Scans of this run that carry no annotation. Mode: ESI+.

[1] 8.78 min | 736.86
54.89 (21.7)  72.69 (29.8)  110.16 (24.3)  157.13 (20.8)  158.96 (17.0)  170.09 (19.6)  223.15 (18.3)  226.95 (100.0)  261.07 (21.3)  264.93 (17.4)  294.95 (23.4)  329.24 (24.3)  350.84 (17.0)  381.30 (34.5)  403.31 (19.2)  451.78 (21.7)  496.74 (17.4)  531.26 (17.4)  547.51 (19.6)  570.80 (17.4)  645.46 (17.9)  690.19 (27.2)  718.50 (22.1)  733.42 (19.6)  733.66 (17.9)  733.89 (23.0)  735.16 (23.4)  736.46 (51.5)

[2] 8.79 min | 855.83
158.97 (27.5)  164.48 (25.4)  171.96 (32.1)  175.96 (20.7)  226.95 (100.0)  228.97 (21.8)  242.92 (20.7)  244.01 (25.9)  281.09 (25.9)  293.14 (27.0)  313.88 (27.5)  347.21 (22.3)  352.82 (20.7)  362.93 (63.2)  374.35 (20.7)  387.15 (23.3)  435.24 (20.7)  527.47 (23.3)  531.30 (21.2)  534.85 (24.4)  601.46 (21.2)  633.34 (26.4)  638.79 (24.4)  655.15 (20.7)  685.98 (22.3)  807.53 (22.3)  853.62 (22.8)  855.51 (37.8)

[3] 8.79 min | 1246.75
118.74 (27.1)  135.00 (32.4)  154.49 (36.4)  158.96 (29.8)  176.94 (39.7)  226.95 (49.0)  227.96 (33.8)  294.93 (41.1)  318.17 (31.1)  362.92 (100.0)  431.93 (31.1)  432.90 (27.8)  447.91 (29.2)  500.91 (29.8)  566.88 (45.0)  582.95 (29.8)  702.86 (29.2)  702.98 (40.4)  707.49 (33.8)  728.81 (27.8)  770.85 (27.8)  783.80 (27.1)  838.84 (29.2)  907.45 (33.8)  932.76 (29.8)  972.63 (31.1)  1038.12 (33.1)  1109.26 (30.5)

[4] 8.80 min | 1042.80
95.15 (19.0)  218.94 (19.8)  226.95 (100.0)  227.95 (15.3)  267.29 (16.0)  270.63 (19.4)  294.94 (29.1)  330.89 (16.0)  341.77 (14.9)  351.19 (14.6)  362.92 (18.7)  430.58 (21.6)  430.91 (79.5)  498.90 (18.7)  502.03 (15.3)  566.95 (15.7)  592.88 (18.7)  663.75 (15.7)  673.47 (16.4)  702.85 (14.9)  709.42 (15.3)  738.74 (20.5)  808.79 (16.0)  838.86 (18.3)  894.14 (16.8)  906.77 (17.9)  907.16 (15.3)  1010.41 (16.8)

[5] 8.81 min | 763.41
123.04 (24.1)  147.09 (27.2)  158.97 (24.6)  175.03 (27.2)  184.09 (25.6)  226.95 (25.6)  231.93 (23.1)  232.13 (26.7)  294.11 (23.6)  294.18 (23.1)  298.92 (23.6)  355.05 (24.1)  368.90 (29.2)  370.19 (26.1)  417.04 (30.2)  465.23 (36.9)  531.79 (26.1)  532.61 (25.6)  588.39 (26.7)  610.82 (25.1)  628.84 (22.6)  686.86 (25.6)  692.46 (22.6)  721.80 (24.1)  730.99 (22.6)  760.84 (27.2)  763.42 (100.0)  763.54 (22.6)

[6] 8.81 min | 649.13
81.53 (45.4)  158.97 (46.3)  175.94 (38.9)  200.72 (46.3)  226.95 (85.2)  227.96 (45.4)  295.93 (50.0)  299.02 (42.6)  319.22 (45.4)  352.84 (37.0)  359.15 (37.0)  374.35 (45.4)  397.23 (43.5)  461.30 (45.4)  464.26 (43.5)  528.87 (52.8)  529.15 (40.7)  542.85 (37.0)  579.19 (49.1)  580.38 (43.5)  590.37 (37.0)  612.91 (46.3)  647.39 (54.6)  647.44 (100.0)  648.76 (53.7)  648.80 (52.8)  649.38 (45.4)  649.42 (37.0)

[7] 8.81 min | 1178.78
86.26 (14.6)  100.41 (12.7)  158.96 (13.3)  197.87 (12.1)  216.93 (17.0)  226.95 (100.0)  294.93 (12.7)  362.93 (39.4)  379.19 (19.1)  379.92 (12.1)  388.85 (13.6)  392.03 (14.6)  397.24 (13.3)  400.29 (12.1)  430.92 (27.9)  432.92 (17.6)  436.12 (16.7)  441.32 (13.0)  465.22 (14.2)  498.90 (18.8)  498.93 (18.8)  559.32 (13.9)  560.87 (12.7)  566.90 (32.4)  634.88 (16.4)  805.78 (16.1)  867.23 (13.9)  907.76 (12.4)

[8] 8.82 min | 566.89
51.09 (20.4)  60.39 (22.2)  78.04 (19.6)  86.73 (24.4)  123.11 (19.1)  149.02 (17.4)  158.96 (100.0)  177.16 (18.3)  181.12 (17.8)  185.12 (20.4)  188.98 (22.6)  197.49 (18.7)  210.08 (17.8)  226.95 (84.3)  227.95 (46.9)  311.13 (19.6)  334.17 (19.1)  339.18 (16.1)  361.16 (18.3)  397.19 (20.4)  400.99 (21.7)  446.29 (17.0)  501.28 (22.6)  525.34 (21.7)  563.45 (17.4)  564.35 (22.6)  564.62 (19.1)  565.32 (20.0)

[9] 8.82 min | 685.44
113.05 (12.5)  158.96 (19.5)  200.95 (16.9)  211.09 (12.8)  226.96 (24.7)  228.95 (14.0)  247.86 (13.7)  271.24 (12.5)  288.21 (12.5)  312.87 (15.4)  320.18 (13.1)  392.52 (13.7)  407.15 (14.5)  415.08 (12.8)  429.37 (13.7)  504.36 (14.0)  533.42 (12.5)  617.49 (13.4)  640.93 (15.4)  652.91 (12.8)  663.42 (14.5)  674.20 (12.5)  682.12 (16.3)  683.64 (29.1)  685.44 (100.0)  685.52 (12.5)  685.57 (41.9)  685.71 (15.1)

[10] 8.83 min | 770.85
63.46 (9.0)  64.33 (11.4)  111.02 (10.6)  117.64 (9.4)  158.97 (18.5)  219.18 (9.4)  222.19 (9.6)  223.09 (9.2)  226.95 (100.0)  243.95 (9.8)  262.17 (10.2)  285.11 (9.0)  294.14 (11.8)  294.93 (10.0)  362.92 (10.4)  373.31 (9.2)  417.49 (11.6)  447.32 (8.8)  540.86 (9.4)  545.48 (9.4)  576.38 (9.6)  600.31 (8.8)  615.32 (9.4)  737.00 (9.0)  737.99 (9.4)  744.84 (9.0)  749.51 (12.0)  768.41 (8.8)

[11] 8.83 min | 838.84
64.21 (8.1)  73.31 (6.5)  104.73 (6.6)  117.17 (9.0)  150.03 (8.1)  158.96 (21.7)  218.91 (6.5)  221.05 (7.5)  226.95 (100.0)  227.95 (13.2)  228.96 (8.4)  294.94 (9.0)  362.92 (26.6)  362.99 (9.5)  368.90 (7.5)  373.31 (8.8)  381.28 (10.9)  430.92 (14.5)  432.91 (7.6)  519.85 (6.5)  619.73 (6.6)  623.34 (6.8)  625.82 (6.6)  647.38 (6.9)  770.69 (6.6)  836.68 (6.8)  838.58 (10.7)  838.62 (11.5)

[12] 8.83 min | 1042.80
158.96 (14.5)  200.95 (15.2)  226.95 (100.0)  227.96 (17.1)  264.59 (14.2)  291.80 (16.8)  294.95 (15.5)  295.12 (14.2)  362.93 (20.6)  413.27 (13.9)  430.16 (13.5)  430.92 (37.7)  437.19 (13.9)  497.39 (19.4)  498.90 (19.4)  517.27 (15.2)  559.82 (16.8)  566.89 (13.5)  566.94 (13.5)  567.88 (14.2)  570.34 (16.1)  633.46 (16.1)  640.57 (19.7)  651.77 (14.5)  702.88 (15.5)  760.67 (15.5)  964.74 (14.8)  1004.63 (14.5)

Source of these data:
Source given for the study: Actinomyces
Mass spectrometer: maXis
Study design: Fractions of extracts from 39 marine-derived actinomycete bacterial strains were analysed by LC-MS for natural product discovery. Solvent blanks are interspersed between samples. No experimental comparison is designed.
Dataset: ICBG Stuffs Upload
